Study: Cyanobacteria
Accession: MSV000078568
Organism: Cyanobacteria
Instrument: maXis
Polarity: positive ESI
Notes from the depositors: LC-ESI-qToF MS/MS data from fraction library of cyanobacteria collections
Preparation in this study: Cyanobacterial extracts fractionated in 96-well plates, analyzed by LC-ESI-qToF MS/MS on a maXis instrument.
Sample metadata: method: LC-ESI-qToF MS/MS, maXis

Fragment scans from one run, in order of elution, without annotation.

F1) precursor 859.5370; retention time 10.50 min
(90.9819 87)
(129.9850 68)
(158.9556 78)
(226.9508 214)
(242.9151 78)
(252.8825 76)
(312.8408 68)
(315.1553 80)
(320.8648 73)
(362.9223 127)
(372.1590 78)
(429.2856 73)
(430.9048 139)
(441.2974 999)
(442.3008 299)
(442.8713 115)
(443.3018 82)
(443.3531 83)
(471.9308 96)
(510.7809 80)
(522.5927 73)
(575.3259 71)
(584.9034 80)
(594.0117 90)
(679.1890 76)
(720.8518 92)
(740.6012 71)
(859.5356 250)

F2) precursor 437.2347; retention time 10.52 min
(184.9056 105)
(185.8797 94)
(197.9671 89)
(226.9539 98)
(235.1062 112)
(244.0143 80)
(287.1415 100)
(301.1768 68)
(320.8662 324)
(367.2874 84)
(369.1549 107)
(402.7567 112)
(413.3702 135)
(434.4677 96)
(435.2859 116)
(437.2345 999)

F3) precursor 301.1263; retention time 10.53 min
(163.0365 99)
(184.8888 110)
(185.8905 103)
(191.8628 103)
(196.9687 80)
(206.9646 74)
(208.9668 87)
(210.1105 65)
(224.9913 85)
(245.1816 74)
(252.8767 92)
(254.2134 98)
(260.0279 78)
(261.0366 67)
(265.1816 90)
(283.0318 96)
(299.2011 83)
(299.3417 65)
(301.1287 999)

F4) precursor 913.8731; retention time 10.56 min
(158.9624 165)
(201.9490 49)
(202.0905 65)
(226.9518 125)
(256.9652 57)
(276.9471 56)
(301.1830 70)
(337.9373 55)
(362.9249 51)
(401.9258 52)
(414.2846 48)
(441.2976 47)
(443.3104 48)
(444.9965 51)
(494.5632 999)
(495.5684 390)
(496.5726 91)
(509.8043 73)
(566.9124 57)
(578.8197 47)
(610.8482 65)
(640.7634 48)
(646.8333 48)
(747.9623 52)
(803.0895 48)
(842.8759 58)
(847.7422 66)
(911.6132 63)

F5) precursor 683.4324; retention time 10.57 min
(96.9208 93)
(155.0679 90)
(158.9683 241)
(220.1753 84)
(225.0660 88)
(226.9486 226)
(263.1226 84)
(279.2343 86)
(326.8783 101)
(327.1626 110)
(327.2094 99)
(331.1598 99)
(375.1905 95)
(414.7796 84)
(430.9116 90)
(478.8301 112)
(481.8792 86)
(487.3777 90)
(496.5684 84)
(499.9491 88)
(566.8766 93)
(592.7849 86)
(613.3388 93)
(617.5522 86)
(634.7682 105)
(681.4397 131)
(681.7222 97)
(683.4335 999)

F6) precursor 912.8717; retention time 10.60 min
(158.9627 99)
(200.9610 70)
(226.9502 170)
(227.9598 48)
(232.9175 55)
(233.1879 71)
(242.9278 46)
(252.8719 60)
(256.2869 65)
(266.9708 52)
(291.9236 49)
(362.9239 117)
(430.9096 50)
(439.1521 51)
(441.3047 58)
(463.2511 64)
(468.8882 49)
(494.5654 999)
(494.8941 46)
(495.5688 428)
(496.5737 105)
(498.5935 58)
(498.9121 81)
(502.9640 57)
(566.8844 52)
(676.8940 58)
(910.6638 117)
(912.8802 52)

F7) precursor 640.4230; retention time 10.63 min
(90.9743 578)
(200.0984 657)
(217.1941 552)
(226.9495 631)
(249.1461 526)
(266.2719 592)
(289.2061 513)
(300.9904 592)
(301.9095 605)
(311.2943 592)
(329.2505 513)
(352.7909 513)
(354.8911 592)
(362.8576 631)
(362.9145 631)
(371.1501 736)
(378.8969 605)
(419.2343 684)
(482.8412 552)
(498.8954 999)
(502.2707 565)
(507.2294 526)
(528.9544 552)
(570.3103 736)
(571.3138 526)
(611.3811 552)
(638.6072 762)
(638.9073 526)

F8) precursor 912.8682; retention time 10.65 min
(226.9523 73)
(228.9523 44)
(265.9635 45)
(294.9315 62)
(320.8632 46)
(341.1543 49)
(390.1558 49)
(430.9076 42)
(432.9277 50)
(455.3005 42)
(458.2780 55)
(494.0883 46)
(494.5646 999)
(495.5685 341)
(496.5736 101)
(497.5671 48)
(524.8246 50)
(540.8714 42)
(592.8192 55)
(594.5164 46)
(605.8672 42)
(646.8297 44)
(706.8302 42)
(814.2861 46)
(824.7824 46)
(843.5078 44)
(874.6213 49)
(910.6434 51)

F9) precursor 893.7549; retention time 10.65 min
(91.9832 96)
(158.9634 109)
(223.0166 81)
(226.9478 258)
(265.9602 94)
(268.9612 107)
(270.9756 92)
(388.8557 81)
(414.9948 145)
(430.9202 107)
(433.0712 85)
(439.3895 81)
(441.2966 999)
(442.2967 273)
(456.3118 89)
(469.9202 87)
(475.4467 311)
(476.4482 130)
(477.4466 87)
(480.5479 228)
(480.5828 92)
(482.5089 98)
(483.7643 109)
(506.7051 115)
(681.4733 85)
(800.8031 96)
(854.4969 100)
(891.5478 107)

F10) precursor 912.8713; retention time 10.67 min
(141.1309 67)
(155.1500 78)
(226.9507 76)
(242.2862 81)
(242.9465 84)
(270.3177 82)
(294.9340 69)
(297.1599 63)
(301.1598 67)
(304.9050 90)
(332.9846 87)
(350.8910 63)
(368.8306 84)
(487.9367 64)
(494.4161 72)
(494.5664 999)
(495.5670 502)
(496.5746 127)
(497.3723 63)
(573.0995 73)
(576.7836 64)
(578.8599 66)
(677.8938 66)
(741.8755 73)
(782.7937 61)
(799.8185 69)
(829.5554 78)
(863.0595 61)

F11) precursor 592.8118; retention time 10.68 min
(96.0764 448)
(158.9585 551)
(173.0773 964)
(184.8841 562)
(247.2149 586)
(250.8834 551)
(252.8769 827)
(253.8808 448)
(282.3229 609)
(284.1148 448)
(300.9941 494)
(310.3294 482)
(320.8670 999)
(353.1614 494)
(412.9058 494)
(441.3057 459)
(454.8721 494)
(456.8266 700)
(505.3490 459)
(509.2894 505)
(525.2845 700)
(527.2900 505)
(550.3628 735)
(553.3898 459)
(556.8503 482)
(574.4153 528)
(587.4001 459)
(591.2024 459)

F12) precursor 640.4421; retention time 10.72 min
(98.0586 53)
(132.9858 49)
(165.0093 69)
(243.1743 70)
(272.1823 57)
(301.2104 65)
(306.9024 51)
(332.8132 56)
(393.0620 51)
(429.8256 53)
(438.1717 53)
(441.3003 69)
(467.2339 61)
(475.4261 49)
(475.4608 48)
(507.2961 72)
(530.8138 49)
(553.2856 49)
(569.3058 105)
(577.4088 51)
(598.4725 49)
(637.2978 64)
(637.9411 59)
(638.3885 79)
(638.4628 83)
(638.6050 69)
(638.6585 105)
(640.4414 999)

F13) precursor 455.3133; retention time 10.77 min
(98.1117 103)
(98.8602 58)
(109.1009 108)
(111.1159 70)
(114.1289 80)
(125.1332 70)
(144.0775 66)
(175.0145 136)
(184.8878 154)
(239.2328 117)
(239.9337 58)
(252.8748 148)
(289.0938 78)
(309.3336 65)
(385.2058 61)
(413.2672 78)
(415.1805 61)
(416.9749 61)
(417.4418 106)
(435.4537 682)
(436.4608 425)
(437.4576 144)
(452.3039 69)
(453.2253 82)
(453.2829 113)
(453.4639 107)
(453.7710 61)
(455.3112 999)

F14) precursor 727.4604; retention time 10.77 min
(123.0392 117)
(129.9870 103)
(158.9580 128)
(174.0259 99)
(185.9162 128)
(202.0792 99)
(209.0327 101)
(217.0822 101)
(226.9511 190)
(239.1144 121)
(239.1513 124)
(267.1002 110)
(271.0045 124)
(297.2516 117)
(307.1454 108)
(311.2513 110)
(312.1965 103)
(320.8612 142)
(321.8608 105)
(353.2202 119)
(404.9240 121)
(420.8835 101)
(427.1968 105)
(507.0177 110)
(524.8197 110)
(657.3610 117)
(704.4656 99)
(727.4622 999)

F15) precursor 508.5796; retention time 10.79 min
(158.9698 22)
(174.0471 20)
(226.9507 50)
(231.2103 26)
(238.9055 22)
(243.1074 22)
(256.2973 23)
(268.2973 21)
(303.1971 20)
(304.9678 29)
(308.8896 27)
(320.8611 29)
(362.9241 22)
(365.6872 22)
(371.1655 27)
(426.2846 23)
(430.9240 22)
(438.2427 20)
(439.1592 67)
(441.3022 88)
(442.3027 44)
(464.2061 20)
(482.5391 20)
(502.5027 24)
(504.3062 31)
(506.3284 25)
(506.8436 20)
(508.5812 999)

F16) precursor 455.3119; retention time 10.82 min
(126.1382 24)
(137.1310 63)
(167.1741 28)
(184.8910 31)
(221.2367 38)
(226.9430 39)
(230.2428 25)
(236.9039 25)
(252.8795 44)
(287.0740 25)
(289.0941 33)
(294.2264 36)
(304.8905 27)
(310.7076 29)
(312.0386 37)
(318.9880 29)
(362.9217 25)
(371.1651 46)
(388.8452 29)
(413.2611 56)
(418.8468 25)
(435.4573 161)
(436.4557 34)
(437.4517 29)
(452.4423 25)
(453.2117 25)
(453.4679 40)
(455.3122 999)

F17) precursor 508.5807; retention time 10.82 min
(116.0549 39)
(158.9632 46)
(166.0899 62)
(166.8295 55)
(172.9591 38)
(173.0822 51)
(180.0823 50)
(184.8928 104)
(220.8727 46)
(226.9477 53)
(256.2941 60)
(268.3020 38)
(282.3056 41)
(287.1415 44)
(324.3643 39)
(331.9823 38)
(421.2411 51)
(441.2475 55)
(441.2952 47)
(442.3069 115)
(442.8602 43)
(443.3110 49)
(445.2532 51)
(466.4857 42)
(476.3031 51)
(506.5554 46)
(506.7987 43)
(508.5799 999)

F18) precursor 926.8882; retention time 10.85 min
(158.9664 119)
(207.1095 69)
(226.7860 65)
(226.9519 278)
(285.8109 69)
(362.9265 66)
(364.2423 65)
(373.2116 68)
(378.8965 75)
(430.9187 99)
(456.8491 72)
(463.2717 81)
(464.5191 69)
(492.5539 65)
(494.5655 999)
(495.5687 435)
(496.5681 110)
(539.8160 66)
(556.7742 68)
(658.8043 75)
(673.4796 68)
(719.8632 96)
(721.5730 93)
(845.7164 65)
(859.6817 77)
(921.9974 104)
(923.0109 95)
(923.7440 65)

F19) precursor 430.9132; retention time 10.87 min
(65.9846 70)
(149.0279 180)
(158.9648 152)
(160.8029 61)
(184.8865 42)
(193.0999 76)
(221.1392 57)
(226.9505 999)
(227.9531 54)
(250.8799 73)
(252.8754 54)
(294.9405 58)
(315.8472 61)
(329.1276 54)
(353.9019 69)
(370.3529 51)
(397.2401 70)
(416.2653 55)
(429.1784 57)
(429.3126 140)

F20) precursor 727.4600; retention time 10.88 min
(100.9031 99)
(158.9639 89)
(162.0901 85)
(226.9503 282)
(249.1115 83)
(252.8779 234)
(253.1326 83)
(253.8836 97)
(273.1125 109)
(294.9439 190)
(320.8623 186)
(322.8393 97)
(349.1852 165)
(362.9181 89)
(386.8622 95)
(488.8729 119)
(488.9301 89)
(491.3447 91)
(495.5934 125)
(507.3233 89)
(522.8657 103)
(562.9812 87)
(592.8125 101)
(593.7935 119)
(639.3499 87)
(658.3808 99)
(685.4296 168)
(727.4584 999)

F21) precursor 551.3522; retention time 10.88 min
(122.0929 86)
(130.1688 117)
(166.0875 74)
(172.0731 84)
(196.1206 82)
(216.9272 78)
(226.9463 154)
(228.1008 78)
(254.2832 86)
(267.2698 74)
(307.0177 92)
(340.3716 88)
(350.2534 98)
(405.1490 78)
(455.3051 121)
(467.1784 86)
(481.2698 220)
(482.2661 76)
(493.5397 76)
(495.5757 82)
(519.2722 78)
(535.2483 92)
(539.2524 92)
(549.2491 92)
(549.2861 82)
(549.3738 197)
(549.4758 82)
(551.3548 999)

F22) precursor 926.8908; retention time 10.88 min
(158.9633 62)
(200.1715 52)
(218.9221 50)
(226.9515 212)
(306.8922 92)
(327.9732 69)
(362.9272 71)
(379.9145 63)
(381.1626 58)
(430.9100 90)
(438.5054 54)
(446.3251 52)
(454.8546 51)
(455.3190 57)
(494.5645 999)
(495.5675 562)
(498.9019 89)
(537.9084 67)
(561.4947 54)
(628.2418 61)
(725.8567 68)
(761.7322 55)
(770.8371 52)
(787.9016 58)
(795.4838 52)
(922.0234 83)
(922.9975 130)
(923.8535 51)

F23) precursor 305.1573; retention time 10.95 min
(87.9641 82)
(158.9606 78)
(162.9982 64)
(168.9801 63)
(203.1445 49)
(232.0855 67)
(235.1304 52)
(265.8819 59)
(267.1783 62)
(285.1785 64)
(303.1038 111)
(305.1558 999)

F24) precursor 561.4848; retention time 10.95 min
(136.0001 70)
(165.0895 76)
(222.9836 70)
(259.9185 66)
(265.9566 75)
(268.3018 80)
(288.9484 89)
(298.1617 68)
(345.1206 71)
(355.1981 71)
(393.7961 94)
(424.8883 132)
(425.1385 78)
(426.9073 83)
(456.3026 70)
(481.2848 71)
(497.4065 71)
(516.4227 70)
(516.6987 71)
(517.3322 75)
(518.9133 94)
(525.4258 75)
(529.8373 83)
(558.5316 68)
(559.3365 68)
(559.3857 269)
(559.6562 75)
(561.4849 999)

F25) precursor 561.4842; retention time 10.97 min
(158.9676 83)
(216.9212 83)
(226.9521 102)
(239.1608 96)
(256.1591 83)
(258.8898 77)
(279.2176 83)
(327.8865 94)
(330.8410 77)
(347.2574 123)
(357.1401 112)
(359.8623 79)
(419.4376 79)
(428.7494 90)
(429.1740 81)
(495.2431 85)
(519.4544 62)
(526.3434 73)
(539.2474 73)
(540.0427 73)
(557.5963 81)
(558.8376 83)
(559.1152 77)
(559.2753 121)
(559.3817 119)
(559.4670 144)
(561.4870 999)

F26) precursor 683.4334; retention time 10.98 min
(134.0183 64)
(148.0608 61)
(158.9659 131)
(226.9505 279)
(242.9367 71)
(285.0005 61)
(297.8149 64)
(341.0374 93)
(342.0123 67)
(343.0202 67)
(345.1319 67)
(355.0728 99)
(395.2154 61)
(400.9852 69)
(401.8664 71)
(429.0912 99)
(430.0843 80)
(430.9080 67)
(447.9097 64)
(482.9675 64)
(612.4094 61)
(619.5172 73)
(635.7463 70)
(648.4650 89)
(680.4599 73)
(681.4418 121)
(681.5741 69)
(683.4338 999)

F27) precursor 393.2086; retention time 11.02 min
(46.0585 59)
(158.9606 64)
(184.8946 65)
(226.9492 167)
(229.0002 65)
(257.0808 80)
(270.0259 75)
(283.2359 67)
(354.9806 70)
(390.1826 54)
(391.1926 70)
(393.2093 999)

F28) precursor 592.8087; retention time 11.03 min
(182.9109 329)
(184.8880 999)
(186.1850 262)
(186.8918 268)
(199.0943 290)
(252.8743 458)
(294.8923 246)
(323.2109 246)
(340.3639 234)
(372.9461 251)
(438.2549 251)
(455.3126 374)
(456.3323 251)
(456.8405 659)
(466.8165 268)
(485.9153 240)
(523.2884 246)
(525.2783 737)
(549.3826 307)
(550.3741 502)
(553.4352 240)
(574.4069 262)
(589.3787 469)
(589.4279 547)
(590.3900 329)
(590.4338 257)
(590.8671 262)
(591.2687 251)

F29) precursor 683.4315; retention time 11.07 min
(149.0629 90)
(158.9690 97)
(207.0325 94)
(221.0815 134)
(222.0815 94)
(226.9515 183)
(239.0954 111)
(256.9596 90)
(267.0879 94)
(281.0516 149)
(282.0554 97)
(313.1229 92)
(326.9903 214)
(335.2873 113)
(341.0171 187)
(355.0725 149)
(359.0247 105)
(361.0214 97)
(372.1134 126)
(393.3152 95)
(429.0844 235)
(552.3414 92)
(583.8552 120)
(613.3428 105)
(667.5747 94)
(680.4471 120)
(681.4315 95)
(683.4318 999)

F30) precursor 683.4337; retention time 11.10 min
(130.1599 62)
(150.1254 60)
(157.0996 74)
(158.9643 68)
(207.0355 86)
(221.0890 70)
(225.0455 61)
(226.9527 132)
(266.9955 85)
(296.1226 63)
(341.0139 177)
(343.0283 70)
(355.0672 142)
(356.0797 102)
(362.9272 148)
(378.9089 89)
(379.9187 82)
(429.0904 202)
(430.0926 124)
(430.9128 93)
(448.9026 67)
(457.3638 67)
(490.0624 61)
(613.3356 71)
(615.6013 60)
(681.3493 82)
(681.4518 82)
(683.4372 999)

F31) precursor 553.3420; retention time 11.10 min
(158.9660 73)
(227.2483 65)
(228.1252 65)
(235.2428 54)
(252.8733 62)
(271.9136 74)
(283.9807 71)
(352.8062 62)
(385.1520 53)
(440.7677 53)
(441.2185 193)
(464.5286 70)
(468.1818 66)
(474.4165 62)
(482.2514 56)
(497.2778 999)
(497.8118 56)
(498.2834 311)
(498.3643 56)
(499.2800 154)
(508.5620 65)
(512.9880 71)
(517.7184 56)
(538.3246 64)
(550.6309 152)
(551.3513 460)
(551.4583 78)
(551.6375 93)

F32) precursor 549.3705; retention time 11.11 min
(199.0358 59)
(226.9573 153)
(229.1634 68)
(253.0569 58)
(254.2906 67)
(256.2583 65)
(282.3173 68)
(291.8931 79)
(307.1086 95)
(309.1350 74)
(310.3084 61)
(314.1698 62)
(337.1486 59)
(363.1684 146)
(369.1670 70)
(419.2356 74)
(429.1666 62)
(432.8687 62)
(441.2208 189)
(451.3897 64)
(475.2978 129)
(477.2775 65)
(481.2614 116)
(497.2767 999)
(517.3290 64)
(525.3541 67)
(546.4182 112)
(549.3702 126)

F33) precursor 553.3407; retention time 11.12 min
(124.1192 55)
(184.8870 89)
(205.2070 70)
(224.0435 58)
(226.9664 59)
(244.2729 75)
(280.9069 64)
(325.0571 57)
(334.1624 68)
(352.9034 55)
(371.2119 73)
(413.6989 62)
(441.2095 137)
(455.3220 74)
(456.3293 55)
(491.9721 59)
(494.5752 64)
(497.2796 999)
(497.3901 59)
(498.2803 451)
(499.2831 117)
(500.2867 75)
(516.5056 94)
(519.3500 70)
(519.8400 70)
(550.2295 60)
(550.6220 96)
(551.3522 423)

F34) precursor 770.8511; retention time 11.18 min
(158.9632 276)
(161.1286 103)
(226.9501 876)
(228.9552 108)
(294.9332 101)
(298.9840 115)
(300.9833 110)
(356.2945 146)
(362.9279 357)
(430.9162 687)
(439.1432 119)
(457.3409 108)
(469.8966 126)
(498.9015 999)
(500.9143 168)
(508.2471 121)
(521.1786 108)
(531.3553 126)
(537.9128 121)
(566.8871 227)
(634.8781 200)
(685.1511 108)
(702.8595 105)
(729.4105 110)
(766.0115 112)
(767.5178 121)
(768.5321 144)
(770.8480 146)

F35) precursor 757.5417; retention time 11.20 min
(137.0163 130)
(158.9616 142)
(180.0689 71)
(226.9510 240)
(265.9636 68)
(280.9062 78)
(351.1662 98)
(353.7929 75)
(362.9287 98)
(449.2461 240)
(454.3449 72)
(476.9721 69)
(555.3144 81)
(556.7654 68)
(584.5130 72)
(588.8159 72)
(613.3256 93)
(621.3462 78)
(622.9695 74)
(625.0825 68)
(670.4922 75)
(702.8708 69)
(715.3772 69)
(718.3686 77)
(727.9808 74)
(755.4584 127)
(755.8363 86)
(757.5453 999)

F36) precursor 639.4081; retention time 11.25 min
(100.0830 113)
(158.1561 104)
(158.9657 97)
(159.9155 106)
(200.9492 99)
(216.9122 102)
(226.9568 145)
(231.1556 127)
(265.9570 108)
(269.2905 99)
(285.0440 102)
(341.1206 99)
(363.9382 95)
(372.1931 102)
(390.3163 102)
(431.9033 104)
(435.2227 102)
(467.9351 99)
(500.8969 102)
(507.1478 111)
(569.3071 413)
(600.3090 99)
(603.9180 104)
(608.3327 102)
(617.3984 97)
(636.6896 152)
(637.4551 127)
(639.4034 999)

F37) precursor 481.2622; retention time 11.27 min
(170.1178 49)
(175.0198 48)
(176.9498 42)
(226.9453 117)
(261.1264 39)
(281.9110 36)
(292.1713 54)
(305.1754 50)
(310.1288 34)
(315.3448 44)
(317.0860 33)
(343.1224 41)
(344.9912 37)
(367.9282 35)
(411.2322 37)
(413.2585 34)
(425.8652 41)
(430.9030 33)
(433.3233 34)
(441.2982 189)
(442.2980 56)
(446.7788 33)
(476.1639 40)
(478.2771 45)
(478.3451 34)
(479.2682 61)
(479.4179 43)
(481.2623 999)

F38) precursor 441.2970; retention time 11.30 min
(124.9962 100)
(169.0033 98)
(183.0831 85)
(242.2978 96)
(277.1924 102)
(316.1120 107)
(335.2062 83)
(367.2831 94)
(399.2411 83)
(436.5147 109)
(438.2367 212)
(438.5024 944)
(439.2268 87)
(439.3260 150)
(439.4508 76)
(439.5049 489)
(441.2910 999)

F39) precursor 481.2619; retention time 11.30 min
(122.0983 85)
(147.0815 100)
(185.0488 81)
(185.8944 87)
(201.7964 75)
(226.9506 81)
(229.2802 71)
(265.1651 81)
(282.3020 96)
(287.0164 75)
(311.2512 88)
(336.2820 106)
(345.1500 81)
(407.2661 73)
(413.2522 53)
(438.4680 55)
(441.2969 128)
(442.3018 75)
(463.3997 102)
(477.7588 69)
(478.2853 108)
(478.4051 88)
(478.5007 49)
(479.2266 102)
(479.2825 75)
(481.2590 999)

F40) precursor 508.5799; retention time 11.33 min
(158.9660 35)
(227.9441 32)
(230.1097 30)
(239.2467 30)
(256.3027 45)
(265.9629 30)
(270.3169 31)
(271.0700 32)
(295.1553 39)
(304.9681 50)
(371.1707 41)
(381.2007 36)
(425.2081 29)
(437.2404 45)
(438.2440 36)
(439.1440 46)
(439.2092 29)
(441.2956 73)
(442.3014 49)
(443.3230 39)
(451.7986 30)
(469.3291 33)
(489.4531 32)
(505.2938 29)
(505.4191 30)
(505.4549 30)
(506.5704 75)
(508.5800 999)

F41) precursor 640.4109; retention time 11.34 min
(111.0458 228)
(122.0983 393)
(158.9639 254)
(221.9623 295)
(226.9512 290)
(242.9271 264)
(253.2652 300)
(265.9626 466)
(266.9603 217)
(283.2960 279)
(284.2631 264)
(311.2919 212)
(343.1821 207)
(352.1811 254)
(427.4888 223)
(477.0239 254)
(501.6899 207)
(507.5197 249)
(508.9554 228)
(569.3733 254)
(569.4281 207)
(570.3757 217)
(571.3600 295)
(595.5104 249)
(638.4231 212)
(638.5639 300)
(638.6086 269)
(640.4028 999)

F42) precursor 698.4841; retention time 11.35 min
(131.1084 119)
(148.0828 110)
(156.1381 96)
(158.9662 173)
(200.9524 119)
(207.0611 116)
(226.9517 867)
(311.2942 110)
(312.3133 94)
(323.2867 100)
(334.9193 96)
(346.9613 98)
(357.1444 100)
(362.9251 139)
(363.9656 125)
(430.9131 144)
(445.2959 110)
(449.1428 125)
(498.2424 98)
(498.9060 164)
(563.8531 123)
(566.8891 253)
(572.4896 121)
(695.4535 135)
(696.0104 116)
(696.4218 96)
(696.9653 121)
(698.4892 999)

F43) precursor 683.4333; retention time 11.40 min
(158.9733 63)
(225.0362 61)
(226.9502 143)
(242.8872 60)
(242.9306 76)
(265.9666 63)
(266.9672 64)
(294.9472 57)
(336.3592 63)
(410.2806 70)
(419.1158 65)
(451.3594 70)
(498.8907 65)
(499.2775 58)
(507.1708 57)
(511.5818 60)
(532.2227 63)
(532.3926 58)
(544.5292 74)
(613.3435 79)
(614.3122 57)
(619.4332 58)
(637.3685 63)
(645.4938 80)
(665.4467 61)
(679.6142 57)
(680.4498 64)
(683.4338 999)

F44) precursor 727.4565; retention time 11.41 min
(158.9608 68)
(174.1049 71)
(216.9213 84)
(226.9539 99)
(236.1480 70)
(271.9099 81)
(293.1725 71)
(300.9971 70)
(329.2451 74)
(343.2084 70)
(362.9218 124)
(371.1614 84)
(420.8805 84)
(425.9272 71)
(426.9506 87)
(427.2714 112)
(438.4720 71)
(453.9041 68)
(488.3317 68)
(494.5526 70)
(592.8088 95)
(641.4674 78)
(657.3628 157)
(686.4367 91)
(687.4295 73)
(698.4828 158)
(724.7631 70)
(727.4601 999)

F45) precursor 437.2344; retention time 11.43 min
(44.9456 78)
(149.0237 67)
(184.8920 73)
(185.0354 78)
(185.8952 80)
(225.0121 70)
(232.0643 59)
(285.8276 81)
(302.1858 69)
(320.8717 57)
(325.8354 75)
(344.2118 56)
(371.1576 112)
(373.1730 72)
(374.2679 57)
(389.0554 83)
(435.2272 137)
(435.2837 56)
(437.2351 999)

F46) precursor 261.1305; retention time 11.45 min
(122.0195 45)
(140.1820 37)
(178.9840 40)
(190.8995 32)
(219.8391 39)
(222.1825 31)
(228.1552 45)
(259.1245 53)
(259.1517 25)
(259.2042 46)
(261.1306 999)

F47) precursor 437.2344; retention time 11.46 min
(95.0782 90)
(181.0829 92)
(184.8816 70)
(214.2507 126)
(217.9252 70)
(240.9807 84)
(242.2800 84)
(252.8638 74)
(301.1719 76)
(309.0370 84)
(320.8581 148)
(333.2352 86)
(338.1506 76)
(369.1288 110)
(370.0164 76)
(371.1613 76)
(388.8483 82)
(400.3486 98)
(431.6812 86)
(435.1409 82)
(435.1782 74)
(435.3900 66)
(437.2382 999)

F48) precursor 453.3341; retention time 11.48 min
(187.0373 311)
(188.0406 50)
(385.3055 7)
(453.3364 999)

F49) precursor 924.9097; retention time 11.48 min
(214.9680 45)
(226.9501 182)
(229.0851 54)
(291.1490 49)
(318.1545 46)
(321.9250 45)
(341.2613 53)
(345.0180 47)
(362.9243 46)
(377.9062 46)
(378.1809 51)
(430.9029 107)
(431.9261 58)
(453.3369 48)
(494.5654 999)
(495.5675 645)
(496.0151 58)
(496.5705 72)
(539.4520 49)
(566.8956 50)
(593.3094 50)
(629.2477 61)
(647.2607 48)
(649.2522 59)
(789.9924 49)
(922.0129 234)
(923.0082 60)
(924.9002 103)

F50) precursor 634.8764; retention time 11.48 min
(107.0888 81)
(109.0834 78)
(148.0684 81)
(158.9631 288)
(163.1105 102)
(166.1775 100)
(226.9521 999)
(227.9599 134)
(283.2634 75)
(294.9428 135)
(298.9638 78)
(312.3276 86)
(313.1688 78)
(314.1875 80)
(362.9305 437)
(397.1216 73)
(430.9144 518)
(431.9146 91)
(446.8220 90)
(465.3698 69)
(498.8337 75)
(498.8956 119)
(563.8323 69)
(569.3129 73)
(611.0668 83)
(631.4566 76)
(632.4524 124)
(633.3708 83)

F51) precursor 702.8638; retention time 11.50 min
(128.9524 107)
(158.9644 239)
(159.9612 100)
(165.0197 100)
(225.2484 112)
(226.9498 999)
(227.9560 116)
(243.1262 109)
(294.9459 107)
(335.2216 125)
(362.9289 406)
(363.9382 103)
(421.3192 107)
(430.9174 836)
(447.3013 107)
(461.8768 103)
(494.5713 114)
(495.5582 125)
(498.8973 332)
(498.9289 105)
(566.8835 176)
(566.9239 136)
(568.9567 105)
(698.5002 129)
(698.9821 457)
(699.3990 161)
(699.4885 196)
(699.9822 219)
